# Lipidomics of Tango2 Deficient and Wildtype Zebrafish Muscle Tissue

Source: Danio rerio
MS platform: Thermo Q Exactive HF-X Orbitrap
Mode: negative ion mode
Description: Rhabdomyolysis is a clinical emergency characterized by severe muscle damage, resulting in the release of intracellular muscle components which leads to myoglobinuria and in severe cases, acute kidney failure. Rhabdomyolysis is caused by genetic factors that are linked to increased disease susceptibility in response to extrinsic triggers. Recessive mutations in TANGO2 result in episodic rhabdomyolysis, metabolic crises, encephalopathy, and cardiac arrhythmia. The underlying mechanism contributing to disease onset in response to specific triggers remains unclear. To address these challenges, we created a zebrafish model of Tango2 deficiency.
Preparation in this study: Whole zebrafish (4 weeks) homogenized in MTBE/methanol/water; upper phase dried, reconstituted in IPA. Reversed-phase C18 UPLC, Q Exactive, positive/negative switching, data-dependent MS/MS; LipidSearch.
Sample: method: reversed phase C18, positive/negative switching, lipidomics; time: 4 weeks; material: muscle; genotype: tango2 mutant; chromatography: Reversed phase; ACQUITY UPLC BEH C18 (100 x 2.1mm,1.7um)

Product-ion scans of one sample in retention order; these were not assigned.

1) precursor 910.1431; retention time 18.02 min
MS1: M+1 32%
m/z  Intensität
217.807  32
301.704  100
410.165  27
701.985  53

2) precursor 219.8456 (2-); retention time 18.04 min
m/z  Intensität
60.812  1
129.866  2
143.898  1
158.885  1
159.894  1
160.842  4
184.876  2
201.835  2
201.880  1
202.887  2
215.526  1
215.552  2
219.845  100

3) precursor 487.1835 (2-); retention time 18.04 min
m/z  Intensität
52.371  7
55.336  7
56.383  6
56.803  8
60.945  21
73.040  71
102.592  7
113.416  7
145.227  7
166.805  8
170.014  9
259.107  100
301.655  15
447.016  8
487.185  52

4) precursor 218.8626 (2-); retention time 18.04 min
m/z  Intensität
60.594  41
61.987  49
69.133  14
70.214  18
105.831  15
115.127  15
127.869  40
129.867  40
132.990  24
135.024  21
142.898  51
157.885  38
158.892  62
159.893  41
160.842  100
164.555  15
170.987  36
172.883  34
174.990  100
175.037  38
177.049  16
178.993  38
184.878  18
186.887  35
198.982  58
199.001  72
201.835  61

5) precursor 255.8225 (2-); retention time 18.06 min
m/z  Intensität
219.845  100

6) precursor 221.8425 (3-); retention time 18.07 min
m/z  Intensität
60.943  1
145.898  1
161.894  1
162.839  6
176.837  2
177.035  1
189.889  1
203.832  2
204.883  1
221.843  100
301.704  1

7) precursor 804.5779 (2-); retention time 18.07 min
m/z  Intensität
60.943  68
60.947  37
62.443  34
63.426  29
74.706  32
80.994  33
81.393  29
87.836  30
98.500  30
135.121  33
149.877  31
152.228  32
164.096  34
186.012  33
255.233  66
281.249  100
326.436  34
441.142  36
620.717  40
701.571  49
701.686  51

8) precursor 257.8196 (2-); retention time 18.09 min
m/z  Intensität
219.845  49
221.843  100

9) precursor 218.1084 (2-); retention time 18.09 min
m/z  Intensität
60.945  4
127.869  100
128.877  9
158.892  4
159.860  30
172.867  5
174.989  4
181.897  8

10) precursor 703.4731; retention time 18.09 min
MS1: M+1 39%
m/z  Intensität
54.923  16
60.945  48
78.958  96
80.893  18
131.901  18
239.238  100
301.703  53
330.006  17
375.230  99

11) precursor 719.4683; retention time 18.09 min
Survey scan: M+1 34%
m/z  Intensität
78.958  37
152.995  48
218.975  46
255.234  100
281.250  12
360.754  13
665.198  11

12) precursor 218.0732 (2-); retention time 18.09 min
m/z  Intensität
127.870  100
128.878  7
159.860  31
174.990  5
181.897  4
